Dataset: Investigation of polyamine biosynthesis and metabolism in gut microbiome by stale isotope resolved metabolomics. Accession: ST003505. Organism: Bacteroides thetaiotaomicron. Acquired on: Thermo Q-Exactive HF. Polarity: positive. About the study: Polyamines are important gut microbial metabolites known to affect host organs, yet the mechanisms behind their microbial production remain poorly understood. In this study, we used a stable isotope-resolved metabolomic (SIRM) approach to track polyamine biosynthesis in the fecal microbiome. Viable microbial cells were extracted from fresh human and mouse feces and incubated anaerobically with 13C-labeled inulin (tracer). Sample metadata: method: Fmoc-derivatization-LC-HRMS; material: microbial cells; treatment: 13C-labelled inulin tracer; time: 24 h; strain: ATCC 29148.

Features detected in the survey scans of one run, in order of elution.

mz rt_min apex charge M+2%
148.9771 0.57 7.3e6 1 -
98.5125 0.58 2.6e7 - -
120.0238 0.58 1.7e7 - -
158.0029 0.58 1.5e7 - -
102.0135 0.60 8.3e6 1 -
120.0238 0.61 2.0e7 - -
143.0397 0.61 1.3e7 - -
130.0081 0.62 1.1e7 - -
158.0030 0.70 2.1e7 1 1
130.0081 0.71 1.1e7 1 1
158.9641 0.84 2.3e7 - -
158.9641 0.90 3.2e7 - -
226.9514 0.92 2.0e8 1 1
104.1074 0.92 8.1e7 1 -
430.9137 0.92 5.9e7 1 3
362.9262 0.92 4.5e7 1 2
90.9771 0.92 3.7e7 1 1
498.9011 0.92 3.5e7 1 3
702.8631 0.92 3.1e7 - -
634.8757 0.92 2.9e7 1 4
566.8885 0.92 2.9e7 1 4
770.8504 0.92 2.6e7 1 4
294.9389 0.92 1.2e7 1 -
906.8251 0.92 1.1e7 1 4
736.8567 0.92 9.8e6 1 -
242.9255 0.92 9.3e6 1 7
804.8441 0.92 8.0e6 1 -
838.8378 0.93 1.9e7 1 -
114.0665 0.96 7.8e6 1 -
136.0619 0.98 2.2e7 1 -
295.9731 0.99 4.2e7 1 1
499.9353 0.99 1.0e7 1 3
431.9479 0.99 1.0e7 1 -
254.1612 1.00 1.7e7 1 -
500.9694 1.00 8.1e6 1 -
364.9946 1.01 1.9e7 1 -
159.9981 1.02 3.0e8 - -
268.1041 1.02 8.7e6 - -
166.0863 1.03 6.6e7 - -
159.9981 1.05 3.5e8 1 1
297.0071 1.05 4.8e7 1 1
121.0650 1.05 8.3e6 - -
434.0160 1.05 3.9e7 1 2
571.0248 1.05 2.7e7 1 5
175.9721 1.05 1.6e7 - -
708.0336 1.05 8.4e6 1 -
166.0863 1.08 1.5e8 - -
120.0810 1.08 1.1e8 - -
120.0810 1.11 1.4e8 1 -
393.2095 1.11 5.7e7 1 3
437.2358 1.11 5.2e7 1 4
349.1833 1.11 4.6e7 1 2
311.1754 1.11 3.9e7 1 2
481.2620 1.11 3.8e7 1 4
334.1549 1.11 3.4e7 1 3
325.1911 1.11 3.3e7 1 -
525.2883 1.11 2.4e7 1 -
305.1571 1.11 2.3e7 1 -
378.1449 1.11 1.3e7 - -
569.3144 1.11 1.3e7 1 6
251.1503 1.11 1.1e7 1 -
430.2437 1.11 1.0e7 1 -
270.1925 1.11 9.8e6 1 -
357.2144 1.11 8.0e6 2 -
298.1163 1.11 7.1e6 1 -
263.1391 1.12 2.2e7 1 4
229.1548 1.12 2.2e7 1 -
227.0791 1.12 1.2e7 1 -
261.1310 1.12 1.2e7 1 -
316.2120 1.12 8.7e6 1 -
250.1163 1.12 8.3e6 1 -
166.0863 1.13 1.9e8 1 -
188.0707 1.13 8.0e7 1 -
205.0973 1.13 5.7e7 1 -
103.0546 1.13 1.1e7 1 -
284.1006 1.13 9.1e6 1 -
155.0816 1.14 3.7e7 1 -
169.0972 1.14 2.2e7 - -
529.0372 1.17 8.6e6 1 -
199.1078 1.19 7.5e6 1 -
197.1286 1.20 1.7e7 - -
171.1129 1.20 1.0e7 - -
261.1235 1.20 1.0e7 1 6
185.1286 1.20 7.4e6 - -
255.0193 1.27 8.5e6 1 -
273.0298 1.29 7.5e6 - -
227.0244 1.32 1.1e7 - -
199.0295 1.36 8.6e6 - -
120.0239 1.44 1.3e7 - -
130.0081 1.54 1.0e7 - -
120.0239 1.55 1.8e7 - -
120.0810 1.55 1.2e7 - -
120.0810 1.61 1.4e7 - -
158.0030 1.63 2.0e7 - -
120.0239 1.64 1.9e7 - -
130.0081 1.64 1.1e7 - -
102.0135 1.64 7.1e6 - -
130.0081 1.79 1.2e7 - -
102.0135 1.79 7.6e6 - -
120.0239 1.80 2.0e7 - -
130.0081 1.92 1.4e7 - -
158.0029 2.11 2.4e7 - -
102.0135 2.11 8.4e6 - -
120.0238 2.12 2.4e7 - -
130.0081 2.12 1.3e7 - -
143.0397 2.23 1.7e7 - -
130.0081 2.23 1.2e7 - -
102.0134 2.23 8.0e6 - -
188.0707 2.24 1.8e7 1 1
205.0973 2.24 1.2e7 1 1
120.0238 2.27 2.2e7 - -
130.0081 2.27 1.2e7 - -
158.0029 2.29 2.4e7 - -
120.0238 2.35 2.3e7 - -
130.0081 2.35 1.3e7 - -
102.0134 2.35 7.9e6 - -
158.0029 2.37 2.3e7 - -
158.0029 2.43 2.5e7 - -
120.0238 2.43 2.2e7 1 -
130.0081 2.45 1.3e7 - -
102.0135 2.45 8.3e6 - -
130.0081 2.58 1.2e7 - -
158.0029 2.60 2.2e7 - -
158.0029 2.68 2.4e7 - -
102.0134 2.68 8.3e6 - -
130.0081 2.77 1.2e7 - -
158.0030 2.82 2.3e7 - -
130.0081 2.86 1.2e7 - -
102.0135 2.86 7.3e6 - -
158.0030 2.88 2.3e7 - -
130.0081 2.95 1.1e7 - -
102.0134 2.95 7.2e6 - -
102.0134 3.06 7.2e6 - -
130.0081 3.08 1.2e7 - -
120.0238 3.10 2.1e7 - -
102.0134 3.10 8.0e6 - -
261.1235 3.17 9.2e6 1 -
102.0135 3.17 7.2e6 - -
158.0029 3.18 2.3e7 - -
130.0081 3.21 1.1e7 - -
102.0134 3.22 7.7e6 - -
158.0029 3.33 2.1e7 - -
197.1285 3.35 1.6e7 1 -
120.0238 3.38 2.0e7 - -
232.0220 3.44 1.1e7 - -
158.0029 3.54 2.1e7 - -
102.0134 3.56 7.3e6 - -
102.0134 3.63 7.9e6 - -
227.1391 3.66 1.1e7 1 -
158.0029 3.73 2.6e7 - -
130.0081 3.73 1.2e7 - -
120.0238 3.74 2.2e7 - -
130.0081 3.80 1.2e7 - -
185.1286 3.84 1.3e7 1 -
120.0238 3.87 2.1e7 - -
102.0134 3.87 8.8e6 - -
388.2540 3.88 7.5e6 1 3
130.0081 4.00 1.3e7 - -
102.0135 4.05 9.1e6 - -
219.1129 4.07 8.0e6 1 -
102.0135 4.11 8.2e6 - -
432.2805 4.14 8.6e6 1 4
130.0081 4.24 1.3e7 - -
476.3066 4.30 8.7e6 1 5
102.0135 4.30 8.5e6 - -
211.1441 4.40 9.1e7 1 1
130.0081 4.40 1.2e7 - -
90.5264 4.40 8.1e6 - -
99.5316 4.40 7.6e6 - -
120.0238 4.44 1.9e7 - -
130.0081 4.44 1.1e7 - -
102.0134 4.44 8.2e6 - -
158.0030 4.53 2.7e7 - -
102.0134 4.53 7.9e6 - -
430.2436 4.54 1.6e7 1 4
90.5264 4.62 8.5e6 - -
99.5316 4.62 7.1e6 - -
158.0029 4.63 2.4e7 - -
130.0081 4.65 1.1e7 - -
102.0134 4.65 8.6e6 1 -
120.0238 4.74 1.9e7 - -
130.0081 4.74 1.1e7 - -
102.0134 4.74 8.5e6 - -
90.5264 4.74 8.2e6 - -
99.5316 4.74 7.3e6 - -
102.0135 4.80 8.2e6 - -
158.0029 4.91 2.6e7 - -
245.1285 4.92 1.0e8 1 -
130.0081 4.92 1.0e7 - -
90.5264 4.92 7.5e6 - -
171.5599 4.92 7.4e6 2 -
346.1342 4.92 7.3e6 1 -
102.0135 5.00 8.3e6 - -
120.0238 5.08 1.8e7 - -
130.0081 5.08 1.1e7 - -
90.5264 5.09 9.5e6 - -
99.5316 5.09 8.5e6 - -
213.1598 5.11 2.3e7 - -
130.0081 5.22 1.0e7 - -
90.5264 5.22 9.3e6 - -
90.5264 5.26 9.6e6 - -
158.0029 5.27 2.1e7 - -
90.5264 5.38 9.0e6 - -
99.5316 5.38 8.8e6 - -
214.0499 5.42 1.2e7 1 -
378.1448 5.43 3.9e7 1 3
334.1548 5.59 1.7e8 1 2
99.5316 5.60 7.2e6 - -
311.1752 5.64 2.0e8 1 2
356.1072 5.65 2.1e7 1 -
338.0966 5.68 4.8e7 1 -
248.0498 5.68 3.1e7 1 2
266.0604 5.68 1.2e7 - -
238.0655 5.68 9.2e6 - -
349.1910 5.75 9.3e6 1 -
90.5264 5.77 9.8e6 - -
130.0080 5.78 7.7e6 - -
325.1908 5.82 4.3e8 1 3
179.0856 5.82 1.5e7 1 1
353.1972 5.88 9.8e6 1 3
441.2020 5.88 7.5e6 1 5
219.1744 5.88 7.3e6 - -
227.1754 5.89 1.3e7 - -
99.5316 5.91 1.1e7 - -
90.5264 5.91 1.0e7 - -
130.0081 5.91 9.6e6 - -
158.0029 5.92 2.6e7 - -
261.1598 5.93 1.0e7 1 -
264.2322 5.95 9.3e6 - -
102.0134 5.96 7.5e6 - -
90.5264 6.01 1.1e7 - -
130.0081 6.01 9.9e6 - -
99.5316 6.01 9.8e6 - -
102.0134 6.01 7.9e6 - -
370.1844 6.08 7.9e6 - -
130.0081 6.10 9.7e6 - -
369.1809 6.11 3.5e7 - -
158.0029 6.12 2.9e7 - -
90.5264 6.14 1.0e7 - -
130.0081 6.14 9.8e6 - -
120.0238 6.15 1.5e7 - -
102.0134 6.15 7.9e6 - -
398.3417 6.16 1.5e8 1 4
99.5316 6.16 1.0e7 - -
102.0135 6.21 7.5e6 - -
158.0030 6.26 2.7e7 1 1
102.0135 6.26 8.5e6 - -
130.0081 6.27 9.7e6 - -
120.0239 6.32 1.4e7 - -
102.0135 6.38 7.5e6 - -
130.0081 6.66 9.1e6 - -
143.0397 6.67 3.4e7 - -
90.5264 6.67 1.3e7 - -
120.0239 6.67 1.2e7 - -
102.0135 6.71 7.4e6 - -
190.0864 6.72 1.1e7 1 -
120.0238 6.73 1.2e7 - -
130.0081 6.73 9.2e6 - -
99.5316 6.74 1.1e7 - -
274.2740 6.75 8.4e7 1 2
130.0081 6.79 8.9e6 - -
318.3003 6.83 2.9e7 1 2
90.5264 6.85 1.2e7 - -
99.5316 6.85 1.1e7 - -
130.0081 6.85 8.5e6 - -
120.0238 6.86 1.2e7 - -
290.2690 6.89 7.6e6 1 2
398.1711 6.92 2.7e7 1 3
99.5316 6.92 1.1e7 - -
130.0081 6.92 8.9e6 - -
90.5264 6.96 9.9e6 - -
99.5316 7.06 1.1e7 - -
120.0238 7.06 9.8e6 - -
434.1711 7.07 3.4e7 1 -
90.5264 7.07 1.3e7 - -
452.2179 7.07 8.1e6 - -
130.0081 7.07 7.7e6 - -
289.2931 7.12 7.2e6 - -
288.2897 7.15 3.7e7 - -
408.1918 7.17 2.2e7 1 -
347.6057 7.19 1.2e7 2 -
656.2569 7.20 4.4e7 1 34
120.0238 7.20 9.0e6 - -
363.6139 7.20 8.3e6 2 -
158.0029 7.21 1.9e7 - -
90.5264 7.23 1.1e7 - -
397.1759 7.29 2.8e7 1 7
158.0030 7.33 2.0e7 - -
130.0081 7.34 7.5e6 - -
422.2075 7.37 4.4e7 - -
90.5264 7.37 1.2e7 - -
251.0942 7.37 9.6e6 1 3
120.0238 7.37 8.5e6 - -
226.1187 7.38 8.7e6 1 -
423.2110 7.40 1.1e7 - -
302.3054 7.51 4.6e7 1 2
354.1813 7.51 1.0e7 1 3
590.3014 7.56 3.9e7 1 13
346.3316 7.56 1.4e7 1 3
99.5316 7.56 1.1e7 - -
514.2338 7.56 9.7e6 1 8
90.5264 7.66 1.2e7 - -
290.2874 7.70 1.1e7 1 -
292.2941 7.70 8.3e6 1 -
288.2808 7.71 1.1e7 - -
286.2740 7.71 9.6e6 - -
602.3012 7.71 8.7e6 1 -
264.1019 7.72 7.2e6 2 -
90.5264 7.76 1.1e7 - -
411.1913 7.77 2.6e7 1 15
395.1601 7.83 1.4e7 1 3
228.1958 7.83 8.8e6 - -
198.0493 7.87 9.5e6 2 -
359.1349 7.87 7.3e6 1 -
316.3210 7.88 3.2e7 1 3
337.1545 7.89 5.6e7 1 2
356.1127 7.92 5.9e7 1 -
252.1342 7.92 3.3e7 - -
178.0346 7.92 2.0e7 1 -
378.0947 7.92 1.7e7 1 -
373.1393 7.92 1.6e7 1 -
552.6390 7.92 1.5e7 2 -
116.0345 7.92 1.0e7 1 -
78.0192 7.92 7.8e6 - -
449.2263 7.93 4.4e7 - -
115.0868 7.95 1.3e7 - -
157.0972 7.96 8.8e7 1 13
131.1180 7.96 1.0e7 1 15
353.1858 7.98 3.5e8 1 15
448.2229 7.98 1.5e8 - -
727.3461 7.98 1.1e7 1 34
391.1417 7.98 1.1e7 1 17
115.0869 8.00 1.2e7 1 -
312.1229 8.01 7.2e6 1 -
450.2392 8.02 4.3e7 1 5
358.1297 8.02 2.1e7 - -
457.1869 8.04 1.6e7 1 -
99.5316 8.08 7.5e6 - -
375.1678 8.18 7.7e7 1 14
320.1256 8.18 5.9e7 1 3
300.2897 8.18 1.3e7 1 -
304.3030 8.18 1.1e7 - -
306.3098 8.18 9.9e6 1 -
288.0962 8.18 8.8e6 2 -
180.5545 8.18 7.5e6 - -
302.2964 8.19 1.4e7 1 -
455.3519 8.19 7.1e6 1 -
211.0866 8.20 1.6e7 1 -
539.1757 8.20 1.4e7 - -
179.0743 8.20 1.2e7 - -
494.2283 8.20 7.5e6 1 -
298.1438 8.20 1.0e8 1 3
435.1914 8.20 3.9e7 1 -
120.0657 8.20 1.8e7 - -
407.6435 8.20 1.6e7 2 -
254.1543 8.20 1.1e7 1 -
490.1811 8.20 1.1e7 1 -
326.1386 8.21 7.8e6 1 -
339.0652 8.23 9.3e6 - -
330.3366 8.24 1.6e8 1 3
262.0839 8.24 9.3e6 1 -
495.6908 8.24 8.5e6 2 -
582.1814 8.24 7.4e6 - -
179.0854 8.25 2.7e9 1 -
378.6226 8.25 5.7e7 2 -
498.1699 8.25 3.1e7 2 -
178.0778 8.25 3.0e7 - -
240.1019 8.25 1.2e7 - -
479.1964 8.25 9.9e6 - -
490.6826 8.25 7.6e6 - -
374.3628 8.26 2.4e7 1 -
589.1646 8.26 1.8e7 1 12
415.1349 8.26 1.3e7 - -
90.0555 8.27 2.1e7 - -
716.2641 8.27 1.2e7 - -
537.2497 8.27 1.2e7 - -
952.4274 8.27 8.0e6 1 27
129.1023 8.27 7.8e6 - -
179.0782 8.28 1.7e7 - -
181.0922 8.29 3.2e7 - -
414.6332 8.30 2.1e7 - -
179.0929 8.30 1.6e7 - -
450.6437 8.30 1.3e7 2 -
473.2185 8.30 8.0e6 - -
281.2952 8.30 7.7e6 - -
145.1336 8.31 2.4e7 1 15
367.2016 8.32 7.8e8 1 16
171.1128 8.32 1.2e8 1 13
134.0449 8.32 2.0e7 1 -
661.1856 8.32 1.3e7 1 -
733.3956 8.32 1.1e7 - -
647.1985 8.32 8.9e6 - -
389.1835 8.33 1.8e8 1 15
181.0648 8.33 1.0e7 1 -
334.1049 8.34 2.6e7 1 -
642.7138 8.34 9.3e6 1 -
179.2217 8.34 8.1e6 - -
90.0555 8.35 4.3e7 - -
498.2387 8.35 2.8e7 1 -
405.1575 8.35 2.5e7 - -
